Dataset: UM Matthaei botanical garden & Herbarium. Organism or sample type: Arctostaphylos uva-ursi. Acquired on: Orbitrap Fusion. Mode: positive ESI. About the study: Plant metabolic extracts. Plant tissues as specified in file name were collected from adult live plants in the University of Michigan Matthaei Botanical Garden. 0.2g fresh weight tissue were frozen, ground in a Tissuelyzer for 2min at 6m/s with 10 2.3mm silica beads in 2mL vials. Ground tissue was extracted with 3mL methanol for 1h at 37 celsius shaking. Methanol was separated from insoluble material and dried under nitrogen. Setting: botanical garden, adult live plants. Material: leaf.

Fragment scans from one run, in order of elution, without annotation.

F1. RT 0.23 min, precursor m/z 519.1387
61.947=2,73.048=6,82.922=3,91.058=11,96.901=2,149.045=9,167.055=33,223.064=3,225.043=3,239.095=8,281.052=11,299.062=100,335.152=4,335.192=11,337.409=3,344.976=20,359.028=10,390.439=3,415.035=15

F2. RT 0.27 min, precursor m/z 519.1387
73.047=6,91.058=13,149.045=9,158.160=3,167.055=36,221.084=3,223.065=4,225.043=4,239.095=11,260.246=3,281.052=10,299.062=100,335.183=9,335.221=6,344.977=16,359.027=11,411.978=3,415.038=16

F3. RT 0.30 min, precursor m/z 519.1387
73.048=5,91.058=14,149.045=16,167.056=44,223.064=7,224.808=4,239.095=11,281.052=11,299.062=100,335.170=5,335.210=14,344.976=19,359.028=14,415.038=16,473.716=3

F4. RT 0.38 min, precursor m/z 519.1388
73.047=8,91.058=16,113.087=3,149.045=9,167.056=38,239.095=9,274.219=3,281.052=11,299.062=100,335.172=6,335.204=16,344.974=20,359.028=9,415.037=13,423.702=5

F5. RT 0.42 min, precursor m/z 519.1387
82.924=5,91.058=15,149.045=10,167.055=37,223.064=5,239.094=15,280.052=3,281.050=11,299.062=100,335.115=6,335.161=16,344.976=19,359.028=10,415.036=14,468.566=4

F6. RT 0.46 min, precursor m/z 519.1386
68.083=3,73.048=4,91.058=11,149.045=16,167.055=36,239.095=10,275.250=4,281.053=11,299.062=100,335.177=5,335.213=14,335.271=5,344.975=17,359.028=8,378.189=4,415.036=20,423.980=4

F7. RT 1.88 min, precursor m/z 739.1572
82.914=4,82.919=5,198.968=7,216.980=6,234.990=6,268.284=4,271.288=4,275.992=17,277.000=100,282.070=5,289.000=10,294.004=5,307.011=39,335.084=7,335.119=9,337.022=13,397.043=44

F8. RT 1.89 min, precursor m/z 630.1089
83.044=4,101.074=4,199.976=10,214.160=6,229.988=7,253.987=11,263.993=11,290.008=7,306.002=28,318.002=10,320.147=4,340.022=9,346.034=10,348.050=42,361.994=14,364.008=65,392.041=8,394.056=100,438.045=69,453.284=6,479.336=5

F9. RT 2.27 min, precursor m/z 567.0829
121.029=15,218.977=41,236.987=23,254.998=9,260.987=11,267.014=6,278.998=15,283.008=5,295.008=15,295.078=12,311.000=5,313.019=12,320.990=5,326.998=4,329.013=9,331.031=20,335.050=15,338.958=7,338.998=71,345.010=4,357.008=100,375.019=86,393.030=23,405.103=5,411.041=6,441.543=6,495.042=5,513.047=5

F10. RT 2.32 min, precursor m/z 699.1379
82.919=2,136.114=2,148.979=2,153.018=3,185.042=28,185.799=2,193.012=4,311.951=2,335.031=5,335.068=5,335.121=3,355.063=100,367.063=44,402.660=2

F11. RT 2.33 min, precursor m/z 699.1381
94.065=6,153.018=10,185.042=28,193.011=7,355.063=100,367.065=42

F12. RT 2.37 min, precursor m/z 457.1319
87.866=3,185.042=11,295.079=30,305.930=3,328.884=3,335.008=9,335.050=5,457.132=100

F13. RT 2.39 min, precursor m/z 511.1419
50.925=4,79.872=5,185.042=40,260.312=7,261.155=7,299.978=6,315.825=7,334.931=12,334.974=21,341.084=30,349.090=61,370.728=7,511.147=100

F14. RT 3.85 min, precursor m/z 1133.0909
122.002=5,134.911=6,137.980=6,277.034=14,334.958=13,334.992=12,469.037=29,477.026=14,517.022=19,535.035=20,661.065=22,746.258=10,789.050=17,963.069=100,1070.734=7,1133.094=40

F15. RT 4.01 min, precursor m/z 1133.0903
105.059=3,153.018=5,173.129=3,174.961=3,221.008=8,277.035=14,303.013=11,324.994=8,361.013=4,425.520=4,469.038=35,477.032=6,487.047=8,517.021=13,535.035=23,661.064=27,668.360=5,747.473=6,784.723=4,789.057=23,919.083=5,935.079=5,954.546=4,963.072=100,1120.002=5,1133.092=77

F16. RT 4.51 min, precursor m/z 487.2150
185.042=19,324.024=4,325.032=11,335.095=3,355.173=1,487.214=100

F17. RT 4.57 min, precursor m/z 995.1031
168.185=2,180.831=2,303.052=3,341.000=5,359.007=13,377.018=79,395.029=24,401.019=5,419.030=9,429.018=4,445.006=4,447.025=3,475.018=8,517.030=3,524.339=2,643.039=91,661.050=100,747.602=3

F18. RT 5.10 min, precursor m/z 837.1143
219.028=6,235.024=17,245.010=4,247.021=4,249.301=4,250.819=4,263.018=7,273.003=8,275.018=6,291.014=12,300.999=9,319.008=49,335.022=7,335.056=7,335.089=8,337.019=60,347.076=9,362.001=4,375.071=32,381.915=4,393.082=41,445.040=13,463.050=5,501.104=12,746.410=6,760.690=5,779.346=5,837.114=100

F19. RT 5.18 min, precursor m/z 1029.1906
153.019=3,275.020=4,276.025=4,277.034=55,278.038=30,279.040=17,280.043=4,303.013=51,304.017=33,305.019=17,306.022=6,319.009=5,320.012=4,321.019=5,393.081=11,394.084=14,395.088=12,396.090=5,430.050=3,519.108=3,520.115=5,521.120=6,522.122=4,768.074=4,839.129=3,840.136=18,841.135=39,842.141=100

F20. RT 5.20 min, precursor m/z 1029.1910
153.018=8,235.024=3,275.018=3,277.034=46,278.038=27,279.039=11,280.043=4,291.012=3,303.014=41,304.017=26,305.019=15,306.022=5,319.008=5,320.011=3,321.020=4,375.072=3,393.083=10,394.085=6,395.086=7,520.116=4,521.117=5,522.119=3,747.187=3,768.068=3,839.128=5,840.132=17,841.136=35,842.140=100

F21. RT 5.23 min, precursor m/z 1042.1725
81.034=5,109.029=6,127.039=3,219.028=4,235.023=8,263.019=4,273.003=4,275.018=4,291.013=9,319.008=28,337.019=100,375.070=5,382.084=3,393.080=24,445.040=7,549.735=2,699.503=3,746.319=5,781.048=6,837.110=4,841.971=3,855.125=29,868.905=3

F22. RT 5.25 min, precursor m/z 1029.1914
153.018=6,221.009=3,275.019=2,277.034=46,277.067=3,278.038=22,279.040=6,303.014=33,304.017=22,305.018=8,306.023=3,319.010=3,321.024=7,376.074=3,393.082=3,394.086=2,447.057=2,521.122=3,522.127=3,609.520=2,747.512=4,768.078=5,800.111=2,840.136=12,841.138=27,842.143=100,850.643=2,958.231=2

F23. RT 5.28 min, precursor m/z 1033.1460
82.923=8,100.122=6,153.018=9,207.830=6,277.035=8,299.019=7,303.013=9,324.996=15,335.027=8,335.060=7,439.650=6,469.037=12,480.016=6,487.046=8,561.124=21,670.479=11,761.065=7,789.051=28,799.676=7,826.082=7,863.129=100,961.414=7,1027.182=7,1033.147=15

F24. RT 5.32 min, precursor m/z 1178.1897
81.905=4,109.029=9,235.023=12,275.019=11,277.034=83,286.149=4,291.015=7,302.980=4,303.013=100,319.009=13,334.850=5,335.029=9,335.063=7,375.072=6,393.082=43,519.115=12,694.710=5,839.129=63

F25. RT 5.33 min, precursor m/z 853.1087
127.039=6,153.018=3,162.201=3,219.030=4,235.023=8,240.165=3,245.009=8,263.018=10,273.002=9,275.018=7,288.998=8,291.013=27,300.998=6,316.993=86,319.007=20,335.003=70,375.071=4,393.082=37,443.025=5,461.035=4,519.115=14,747.268=6,747.388=5,779.035=19,849.920=5,853.110=100

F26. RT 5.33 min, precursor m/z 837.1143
127.039=2,217.014=3,219.028=11,235.023=12,245.008=4,247.024=5,263.019=7,273.003=10,275.018=7,291.014=10,300.998=6,303.014=2,314.859=2,319.008=53,334.983=2,335.018=4,337.018=9,375.070=8,393.028=3,393.081=59,415.386=2,427.031=2,445.041=10,519.112=2,746.385=3,763.043=4,833.153=2,837.114=100

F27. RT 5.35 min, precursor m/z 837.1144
127.039=3,217.013=2,219.029=14,235.024=15,245.008=7,247.023=5,263.018=8,273.003=10,275.019=5,291.013=14,300.997=6,319.008=49,337.019=5,347.075=1,375.070=10,393.081=48,399.034=1,417.044=1,425.297=1,427.028=2,445.040=15,501.107=1,519.107=2,707.045=1,747.702=1,763.042=5,809.120=4,837.114=100

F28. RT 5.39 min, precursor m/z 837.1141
127.039=4,217.013=2,219.008=2,219.029=20,235.023=21,245.008=7,247.024=7,263.018=11,273.003=13,275.017=4,291.014=18,300.998=6,303.015=2,319.008=53,337.018=6,347.074=1,375.071=11,389.054=2,393.081=41,417.045=2,427.029=3,445.040=20,501.102=2,707.055=2,747.580=2,763.037=8,809.118=6,837.114=100

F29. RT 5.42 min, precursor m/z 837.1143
127.039=6,217.013=2,219.028=16,235.024=16,245.008=8,247.023=7,263.019=8,273.003=14,275.017=5,284.702=2,291.013=15,293.023=3,300.998=8,303.014=3,309.023=3,319.008=63,337.018=9,375.071=11,393.081=52,427.031=3,445.040=17,459.434=3,501.106=4,519.115=3,747.152=5,763.043=7,809.125=5,837.114=100

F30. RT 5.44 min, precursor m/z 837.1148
127.039=3,203.033=1,219.029=8,235.024=11,245.008=7,247.025=3,263.019=8,273.003=10,275.019=4,291.014=8,300.997=6,319.008=57,335.187=1,337.018=6,375.071=7,393.081=59,427.032=2,445.040=10,519.117=2,629.081=2,737.863=2,747.537=3,763.039=5,773.286=2,837.114=100

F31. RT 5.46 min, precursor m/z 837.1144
127.039=3,219.029=6,235.024=10,245.007=5,247.023=4,263.018=6,273.003=9,275.018=5,291.013=7,300.998=6,303.013=1,319.008=51,337.020=2,375.070=4,393.081=63,427.028=2,445.040=10,501.098=1,519.114=2,763.045=4,837.114=100

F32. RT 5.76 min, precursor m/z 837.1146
127.039=5,219.029=15,219.047=2,235.024=21,237.966=2,245.008=5,247.023=6,263.018=9,273.003=12,275.019=6,291.014=14,300.997=8,319.008=48,327.836=3,337.020=9,375.070=11,393.081=49,445.039=15,477.650=3,517.551=3,574.387=4,651.053=3,763.040=10,809.117=4,819.098=3,837.113=100

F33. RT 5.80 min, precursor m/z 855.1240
69.034=4,81.034=24,109.028=27,127.039=10,219.028=25,235.023=33,245.008=10,246.215=5,247.024=7,263.019=13,273.003=13,275.020=11,291.013=16,300.998=13,319.008=41,337.019=100,375.071=9,393.081=59,441.061=5,746.975=13,855.122=11

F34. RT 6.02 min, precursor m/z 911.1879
81.034=4,109.029=10,219.029=8,235.024=15,245.008=3,247.024=5,263.019=8,273.003=6,275.018=9,291.013=8,300.998=4,319.009=23,347.077=2,375.071=10,393.081=100

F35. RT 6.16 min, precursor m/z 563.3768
82.912=6,105.042=6,114.953=5,177.088=100,193.120=14,207.099=99,223.130=44,253.141=74,283.150=30,296.693=7,329.194=25,335.042=7,335.077=22,335.133=7,466.028=7

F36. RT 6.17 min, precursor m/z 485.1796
55.055=2,143.002=3,149.057=2,201.006=6,219.017=21,226.849=2,237.028=19,239.023=3,249.276=2,281.033=3,291.072=3,311.044=4,329.054=18,334.979=2,335.015=4,335.049=3,347.065=6,347.136=5,357.049=63,375.059=7,395.872=2,411.107=3,439.164=9,457.174=10,485.180=100

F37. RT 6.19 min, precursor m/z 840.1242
219.028=6,220.032=5,235.024=6,236.025=6,273.003=6,275.015=4,277.034=10,278.038=4,291.013=5,292.016=4,293.019=4,303.011=10,304.018=5,319.009=12,320.012=15,321.014=9,393.082=12,394.084=16,395.087=11,396.091=5,446.044=7,447.045=4,448.046=5,613.481=6,614.485=7,766.046=5,812.130=4,840.123=100

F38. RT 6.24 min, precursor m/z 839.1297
127.039=8,219.028=12,221.008=44,235.023=13,247.024=16,259.024=12,263.019=10,269.174=19,270.178=7,273.003=11,275.018=15,277.035=100,277.069=18,303.013=96,319.008=39,321.023=27,333.241=6,335.258=10,393.083=29,445.040=14,479.299=14,480.301=21,519.112=8,595.471=10,613.481=74,691.055=25,765.052=28,839.125=98

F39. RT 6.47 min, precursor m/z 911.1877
81.034=5,109.029=11,219.029=16,235.024=23,245.008=4,247.023=5,263.018=8,273.003=7,275.018=13,291.013=11,300.998=3,319.008=23,375.071=12,393.081=100,519.113=2

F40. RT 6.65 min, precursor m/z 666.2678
113.873=3,135.080=9,173.096=6,200.007=3,227.083=100,269.093=9,335.105=12,353.160=7,407.826=4,467.165=3,485.173=11,503.182=12

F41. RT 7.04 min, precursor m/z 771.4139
138.064=22,184.073=88,211.925=24,309.167=28,317.036=32,469.204=100,493.277=48,519.291=39,543.276=78

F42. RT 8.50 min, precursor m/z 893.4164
81.071=3,95.086=4,121.101=2,198.969=5,262.930=3,280.942=4,294.957=3,298.952=16,312.969=2,331.135=4,333.151=100,334.155=3,335.258=63,336.967=9,354.977=26,363.253=2,372.988=35,407.188=21,414.017=3,449.197=7,455.054=2,539.238=4,555.170=3,595.473=3,597.189=3,615.191=37,633.202=31,893.414=3

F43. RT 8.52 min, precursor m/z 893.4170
93.071=2,106.123=2,112.115=3,198.970=7,234.780=3,262.930=4,280.941=7,293.068=3,294.957=4,298.951=19,321.972=4,333.151=100,334.154=5,335.258=71,336.966=7,354.978=24,363.255=3,365.022=3,372.989=36,407.189=27,449.199=4,615.192=45,633.202=30,652.109=3

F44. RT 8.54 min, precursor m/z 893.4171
91.030=3,198.970=4,280.942=5,298.952=13,333.151=100,334.154=5,335.258=56,336.968=9,354.978=23,363.254=4,372.988=38,407.187=23,449.202=5,615.192=40,633.204=28,727.520=4,768.165=3,816.705=4,883.574=3

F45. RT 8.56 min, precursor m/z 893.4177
164.958=4,298.952=19,333.151=100,334.154=5,335.258=73,336.967=6,354.979=24,372.989=33,407.188=18,615.192=38,633.102=5,633.203=27,875.265=5

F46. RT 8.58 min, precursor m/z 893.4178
111.872=6,298.952=17,333.151=100,335.257=57,336.967=10,354.978=25,372.990=33,398.750=6,407.188=26,449.197=9,615.189=35,633.203=23
